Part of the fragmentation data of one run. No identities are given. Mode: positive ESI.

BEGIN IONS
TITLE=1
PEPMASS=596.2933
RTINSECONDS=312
555.263 20
556.277 7
573.276 100
574.284 30
575.282 6
591.276 10
END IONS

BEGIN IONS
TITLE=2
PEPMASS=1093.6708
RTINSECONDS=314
383.333 15
401.338 27
402.344 11
463.287 12
464.284 4
481.297 100
482.300 35
483.304 12
497.393 8
498.402 7
577.350 12
END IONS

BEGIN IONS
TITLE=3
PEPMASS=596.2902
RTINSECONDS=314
537.252 4
555.265 13
556.271 5
573.277 100
574.279 35
575.266 11
591.285 11
END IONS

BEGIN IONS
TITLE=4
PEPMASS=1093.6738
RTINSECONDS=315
383.328 16
384.336 4
401.342 29
402.333 6
463.281 13
481.204 6
481.297 100
482.298 27
483.300 11
497.392 11
498.414 7
577.348 10
END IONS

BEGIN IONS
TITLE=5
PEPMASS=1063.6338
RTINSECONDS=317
383.327 19
395.329 8
401.340 22
413.345 17
414.340 8
441.339 9
454.387 15
459.342 37
460.350 17
463.281 15
471.342 13
481.297 100
482.301 33
483.302 9
493.298 15
495.310 12
511.293 8
534.346 20
539.299 45
540.309 19
541.304 9
551.303 11
END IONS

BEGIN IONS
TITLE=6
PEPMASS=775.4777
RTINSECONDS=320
383.328 17
384.335 5
401.340 22
402.345 7
463.287 32
464.290 9
481.296 100
482.301 31
483.300 9
END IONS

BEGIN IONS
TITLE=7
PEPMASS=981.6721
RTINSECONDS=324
184.072 7
271.206 10
379.295 8
383.329 18
393.314 39
394.318 10
397.307 8
401.341 25
402.342 8
411.325 89
412.327 29
413.337 8
415.321 9
429.334 78
430.336 21
447.348 8
463.286 35
464.288 11
468.307 33
481.297 100
482.301 33
483.295 8
END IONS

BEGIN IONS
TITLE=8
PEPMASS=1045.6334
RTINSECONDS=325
271.206 12
273.220 7
383.329 17
384.334 6
395.333 7
401.340 36
402.343 8
413.342 21
414.343 6
459.343 9
463.287 27
464.287 8
475.288 17
476.291 6
477.298 6
481.297 100
482.300 32
483.304 9
493.296 62
494.302 15
495.310 19
496.313 7
END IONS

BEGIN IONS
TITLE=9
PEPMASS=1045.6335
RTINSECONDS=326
271.207 11
273.218 7
383.330 18
384.336 6
395.330 6
401.341 31
402.344 8
413.340 18
414.344 6
415.353 7
417.335 7
459.343 7
463.286 27
464.290 6
475.290 14
476.290 5
481.297 100
482.300 26
483.297 7
493.298 61
494.299 21
495.314 22
END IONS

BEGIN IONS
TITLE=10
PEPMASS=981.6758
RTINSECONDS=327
184.075 21
271.207 25
379.299 51
383.333 28
393.314 28
395.313 16
397.312 53
398.317 14
401.342 35
411.319 85
412.328 49
415.317 20
429.335 98
430.335 32
447.344 16
463.288 50
464.277 15
465.351 17
468.235 19
468.304 62
481.295 100
482.290 35
END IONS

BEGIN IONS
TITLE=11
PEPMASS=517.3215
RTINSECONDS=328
104.106 10
133.103 11
145.103 10
147.115 16
171.116 9
184.073 100
187.150 9
213.164 15
215.183 10
231.172 11
241.198 9
355.192 23
365.321 27
369.207 14
383.330 36
384.332 12
401.341 30
402.337 15
463.286 98
464.293 22
481.297 90
482.305 20
END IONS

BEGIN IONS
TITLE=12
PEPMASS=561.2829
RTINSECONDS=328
121.105 4
124.118 3
142.940 82
144.934 10
160.950 5
161.126 3
184.077 4
241.196 4
271.234 4
359.260 3
365.314 5
441.303 4
441.345 6
561.281 100
END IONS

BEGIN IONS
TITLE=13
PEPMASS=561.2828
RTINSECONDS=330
104.111 5
137.043 6
142.896 4
142.940 79
144.933 6
149.141 5
159.117 4
183.968 3
227.174 4
271.212 4
365.305 3
505.195 4
561.280 100
END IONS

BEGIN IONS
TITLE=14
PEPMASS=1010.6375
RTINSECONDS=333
104.108 11
184.074 27
476.311 7
494.321 100
495.327 30
496.326 6
END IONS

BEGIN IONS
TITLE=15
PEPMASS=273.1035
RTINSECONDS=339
140.048 4
167.060 51
168.068 5
185.073 100
186.072 15
213.068 9
273.101 19
END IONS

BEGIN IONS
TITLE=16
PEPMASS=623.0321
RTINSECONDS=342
287.952 5
289.942 6
290.926 5
291.941 5
329.955 4
331.953 13
333.949 5
351.959 9
353.955 6
393.970 23
395.968 5
413.975 15
415.973 14
455.989 21
457.986 7
475.994 25
477.990 39
478.983 4
540.007 100
541.010 11
558.016 35
623.033 88
END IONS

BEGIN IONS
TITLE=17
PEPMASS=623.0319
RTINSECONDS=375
269.942 5
289.943 8
290.928 6
291.941 5
331.950 12
333.946 5
351.959 9
353.957 6
373.963 6
393.970 25
395.960 5
413.977 18
415.970 13
455.988 16
457.984 9
475.994 24
477.988 41
478.988 8
540.005 100
541.005 12
558.018 30
623.032 96
END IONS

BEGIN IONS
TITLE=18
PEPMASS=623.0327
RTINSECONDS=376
287.948 5
289.943 8
329.960 6
331.952 14
333.950 5
351.961 12
353.952 7
373.966 6
393.970 22
395.966 5
413.977 17
415.971 15
455.985 23
457.981 8
475.994 26
477.990 36
478.995 6
540.007 100
541.010 13
558.017 34
559.028 7
623.032 88
END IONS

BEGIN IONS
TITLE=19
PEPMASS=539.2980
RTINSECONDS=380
104.111 17
125.001 7
146.987 5
184.004 5
184.075 100
185.078 5
239.236 4
341.322 5
353.298 9
441.336 24
442.344 6
459.250 9
459.339 68
460.344 21
536.360 6
536.602 6
537.594 5
END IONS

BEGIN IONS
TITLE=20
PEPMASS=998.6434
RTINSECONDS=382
104.111 9
184.081 14
310.313 8
313.268 7
341.303 77
342.306 21
421.266 8
459.259 8
461.240 8
464.307 34
465.322 11
482.187 8
482.323 100
483.324 19
504.285 8
504.315 11
518.315 9
518.354 14
524.362 7
526.271 7
526.299 12
546.345 27
END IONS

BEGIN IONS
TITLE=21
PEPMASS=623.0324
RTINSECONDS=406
165.090 9
287.947 7
289.942 7
290.925 5
291.940 5
311.946 6
331.949 13
351.960 9
353.959 5
393.970 28
413.979 15
415.974 13
455.986 15
457.987 7
475.991 25
477.987 40
478.995 6
540.008 100
541.011 12
558.019 35
559.030 5
623.031 97
END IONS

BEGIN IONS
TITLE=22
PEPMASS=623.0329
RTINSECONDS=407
165.091 9
289.942 7
290.932 5
291.938 5
331.952 13
333.944 6
351.960 10
353.958 6
393.970 24
413.977 15
415.971 12
416.963 5
455.986 20
457.984 6
475.992 22
477.988 42
478.982 5
540.007 100
541.008 14
558.019 35
559.020 5
623.033 95
END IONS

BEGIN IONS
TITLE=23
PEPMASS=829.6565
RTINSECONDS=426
353.264 49
354.268 10
499.375 100
500.377 32
501.383 6
END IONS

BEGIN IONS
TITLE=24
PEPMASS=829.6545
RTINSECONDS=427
353.264 36
354.267 8
499.375 100
500.378 35
501.380 6
END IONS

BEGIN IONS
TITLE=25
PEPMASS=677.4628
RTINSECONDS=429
151.111 3
184.073 6
311.256 3
339.291 3
349.061 8
349.214 9
350.213 3
351.235 4
353.184 3
353.269 10
363.161 2
365.248 3
367.207 24
368.205 3
373.213 23
374.206 9
375.227 3
423.232 7
674.415 3
675.306 5
675.435 16
677.460 100
END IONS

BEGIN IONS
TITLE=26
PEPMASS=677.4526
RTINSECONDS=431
136.071 2
171.082 2
184.075 7
311.258 4
333.251 2
339.179 2
349.052 6
349.211 25
350.215 8
351.183 2
351.226 4
367.214 11
368.191 3
369.223 3
373.209 38
374.209 11
393.220 3
423.241 4
674.419 2
675.331 2
675.448 23
677.462 100
END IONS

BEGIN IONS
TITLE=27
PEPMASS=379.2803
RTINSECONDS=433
96.095 5
121.100 6
145.108 6
167.021 5
184.076 12
245.117 5
268.976 5
282.278 5
339.220 17
379.275 100
END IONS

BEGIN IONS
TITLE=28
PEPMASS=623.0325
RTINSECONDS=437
125.992 6
269.937 6
289.945 6
290.921 4
331.955 17
351.958 8
353.954 5
373.959 5
393.971 26
395.970 5
413.978 14
415.975 15
455.988 17
457.981 6
475.994 24
477.991 43
478.991 6
540.004 100
541.013 10
558.013 34
621.434 4
623.031 89
END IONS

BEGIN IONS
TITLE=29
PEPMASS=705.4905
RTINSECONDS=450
184.072 27
186.083 4
227.132 4
311.253 5
335.258 9
339.283 5
363.290 25
364.287 5
367.208 25
368.138 4
368.214 5
393.292 6
395.212 5
395.238 4
423.232 12
543.317 4
702.406 6
702.452 11
703.344 5
703.419 11
703.470 49
705.492 100
END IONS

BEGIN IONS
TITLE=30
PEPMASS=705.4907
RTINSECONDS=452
95.090 2
147.117 3
184.071 14
311.262 3
363.290 3
365.303 3
367.212 16
368.223 2
391.195 3
393.298 4
395.221 2
397.179 2
405.280 2
421.206 2
423.221 9
424.248 3
637.479 2
687.476 3
702.414 4
702.464 5
703.475 27
705.492 100
END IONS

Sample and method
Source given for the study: animalia
Acquired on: maXis
Preparation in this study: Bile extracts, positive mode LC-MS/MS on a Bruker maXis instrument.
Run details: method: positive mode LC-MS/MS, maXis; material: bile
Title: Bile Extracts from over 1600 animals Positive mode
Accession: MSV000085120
